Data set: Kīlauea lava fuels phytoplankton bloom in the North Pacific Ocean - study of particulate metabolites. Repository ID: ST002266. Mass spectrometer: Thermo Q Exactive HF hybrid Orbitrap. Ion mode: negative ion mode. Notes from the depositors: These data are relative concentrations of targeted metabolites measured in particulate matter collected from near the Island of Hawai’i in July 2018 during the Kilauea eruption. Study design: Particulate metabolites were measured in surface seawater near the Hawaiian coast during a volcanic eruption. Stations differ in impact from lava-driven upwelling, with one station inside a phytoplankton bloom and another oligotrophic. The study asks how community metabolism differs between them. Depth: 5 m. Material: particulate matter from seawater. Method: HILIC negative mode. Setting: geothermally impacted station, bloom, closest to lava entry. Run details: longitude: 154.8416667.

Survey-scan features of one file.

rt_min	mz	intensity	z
3.41	126.952	5.7e5	-
3.42	106.040	1.5e6	-
3.42	83.024	4.3e5	-
3.42	107.035	4.3e5	-
3.44	60.983	5.4e5	-
3.45	560.876	6.2e5	-
3.45	196.910	4.2e5	-
3.47	337.906	7.8e6	-
3.47	339.904	3.3e6	-
3.47	116.927	1.9e6	-
3.52	61.001	5.0e5	-
3.53	255.233	1.4e6	-
3.53	106.040	6.0e5	-
3.56	60.983	5.3e5	-
3.70	61.987	2.8e6	-
3.72	106.040	2.3e6	-
3.72	83.024	6.8e5	-
3.72	109.040	4.0e5	-
3.73	116.927	2.0e6	-
3.83	60.983	4.1e5	-
3.86	60.869	4.3e5	-
3.87	61.987	2.8e6	-
4.01	60.983	5.1e5	-
4.03	61.987	2.9e6	-
4.18	110.975	3.7e6	-
4.18	212.834	6.3e5	-
4.18	60.983	5.9e5	-
4.21	337.907	6.8e6	-
4.21	114.935	5.9e6	-
4.21	339.905	2.9e6	-
4.21	61.987	2.6e6	-
4.23	116.933	2.4e6	1
4.23	205.867	1.1e6	-
4.23	428.837	1.0e6	-
4.23	106.040	9.2e5	-
4.23	123.901	8.3e5	-
4.23	214.832	7.6e5	-
4.24	203.869	1.2e6	-
4.24	426.839	1.0e6	-
4.26	84.950	4.1e5	-
4.29	82.953	9.3e5	-
4.31	60.983	6.2e5	-
4.32	61.987	2.7e6	-
4.35	186.006	4.3e5	-
4.37	261.096	5.2e5	-
4.40	60.983	4.9e5	-
4.43	61.987	2.4e6	-
4.46	106.040	1.4e6	-
4.46	107.035	4.2e5	-
4.46	83.024	4.0e5	-
4.49	60.983	6.0e5	-
4.55	134.046	3.3e6	-
4.55	152.038	9.1e5	1
4.61	61.987	2.9e6	-
4.67	106.040	8.0e5	-
4.70	60.983	5.6e5	-
4.75	93.000	6.2e5	-
5.03	76.969	2.0e6	-
5.05	172.957	1.7e6	-
5.05	154.947	1.1e6	-
5.05	60.983	5.3e5	-
5.06	61.987	3.0e6	-
5.11	60.008	1.0e6	-
5.11	106.040	7.2e5	-
5.11	61.001	6.2e5	-
5.14	126.904	5.8e6	-
5.15	60.983	5.8e5	-
5.15	316.739	5.3e5	-
5.17	215.838	5.8e5	-
5.23	106.040	4.9e5	-
5.26	71.013	4.7e5	-
5.28	114.935	1.9e6	1
5.29	61.987	2.5e7	-
5.29	209.949	1.6e6	1
5.29	61.115	4.0e5	-
5.29	60.869	3.9e5	-
5.32	146.965	6.4e5	-
5.36	235.954	4.1e5	-
5.39	114.935	1.9e6	-
5.48	60.983	6.2e5	-
5.60	106.040	1.2e6	-
5.60	60.869	4.0e5	-
5.66	61.987	3.3e6	-
5.68	179.087	2.2e6	-
5.69	111.019	5.6e5	-
5.71	61.115	4.3e5	-
5.91	96.976	4.1e5	-
5.99	116.927	1.7e6	-
6.05	194.905	1.1e6	-
6.13	74.993	4.0e5	-
6.14	61.987	3.7e6	-
6.16	106.040	1.3e6	-
6.16	83.024	4.8e5	-
6.27	60.983	5.6e5	-
6.28	106.040	9.0e5	-
6.32	61.987	3.7e6	-
6.42	61.115	3.9e5	-
6.47	89.023	5.6e5	-
6.69	61.987	3.9e6	-
6.70	106.040	5.8e5	-
6.70	61.115	3.9e5	-
6.86	60.983	5.8e5	-
6.89	61.987	3.4e6	-
6.97	106.040	1.2e6	-
6.97	83.024	4.8e5	-
7.04	116.927	1.5e6	-
7.06	61.987	3.2e6	-
7.10	60.983	4.6e5	-
7.14	116.927	1.5e6	-
7.21	106.040	1.5e6	-
7.21	60.983	6.0e5	-
7.21	107.035	4.9e5	-
7.24	61.987	3.0e6	-
7.24	172.957	2.5e6	-
7.27	154.947	1.8e6	-
7.42	60.983	6.0e5	-
7.44	106.040	2.5e6	-
7.44	107.035	7.3e5	-
7.44	83.024	4.2e5	-
7.44	132.056	4.2e5	-
7.47	126.997	2.7e6	-
7.49	248.973	5.3e7	-
7.49	61.987	6.1e6	-
7.49	560.876	8.1e5	-
7.50	61.001	7.6e5	-
7.50	79.956	6.6e5	-
7.52	124.990	1.6e7	1
7.52	94.979	1.2e7	1
7.52	106.980	4.5e5	-
7.53	60.992	4.2e8	1
7.58	128.034	1.3e6	1
7.61	76.969	2.4e6	-
7.63	166.054	4.8e6	-
7.64	62.996	4.7e6	-
7.64	61.987	4.2e6	-
7.64	346.872	4.4e5	-
7.66	123.901	6.2e5	-
7.69	60.983	7.0e5	-
7.70	60.008	1.7e6	-
7.72	61.987	2.8e6	-
7.72	61.115	4.8e5	-
7.72	60.869	4.2e5	-
7.77	60.983	6.6e5	-
7.77	96.976	4.4e5	-
7.81	61.996	5.3e5	-
7.94	60.983	6.7e5	-
7.95	61.002	4.7e5	-
8.00	116.927	1.2e6	-
8.00	95.979	6.6e5	-
8.04	61.987	2.8e6	-
8.06	170.996	7.1e5	-
8.09	60.983	5.6e5	-
8.12	74.993	1.5e6	-
8.20	116.927	1.3e6	-
8.20	80.916	5.7e5	-
8.21	60.983	4.4e5	-
8.23	76.969	2.0e6	-
8.26	61.987	3.0e6	-
8.38	60.983	5.5e5	-
8.40	150.041	2.9e6	-
8.40	133.015	4.0e5	-
8.43	106.040	4.8e5	-
8.43	61.001	4.6e5	-
8.46	180.826	1.2e6	-
8.47	182.824	2.3e6	-
8.50	254.882	1.6e6	-
8.50	184.822	1.3e6	-
8.50	169.849	9.8e5	-
8.52	160.842	1.0e6	-
8.55	167.851	7.5e5	-
8.57	162.840	4.8e5	-
8.60	178.843	1.6e6	-
8.60	252.884	1.5e6	-
8.63	158.844	5.1e5	-
8.63	60.869	3.9e5	-
8.64	61.115	4.3e5	-
8.72	296.689	2.9e6	-
8.72	298.687	2.9e6	-
8.72	303.681	2.6e6	-
8.72	300.683	1.5e6	-
8.72	305.680	1.4e6	-
8.72	294.690	1.1e6	-
8.72	299.685	6.6e5	-
8.77	106.040	4.6e5	-
8.79	262.739	1.8e7	1
8.79	266.735	7.2e6	1
8.79	260.741	5.5e6	1
8.79	142.916	5.4e6	-
8.79	222.765	2.6e6	-
8.79	180.842	1.5e6	-
8.80	220.767	1.1e6	-
8.80	60.983	5.7e5	-
8.80	448.557	4.3e5	-
8.83	265.738	2.1e6	-
8.83	224.763	1.8e6	-
8.83	268.732	7.2e5	-
8.83	226.761	5.1e5	-
8.85	80.916	1.2e8	-
8.85	78.918	1.0e8	-
8.97	106.040	6.5e5	-
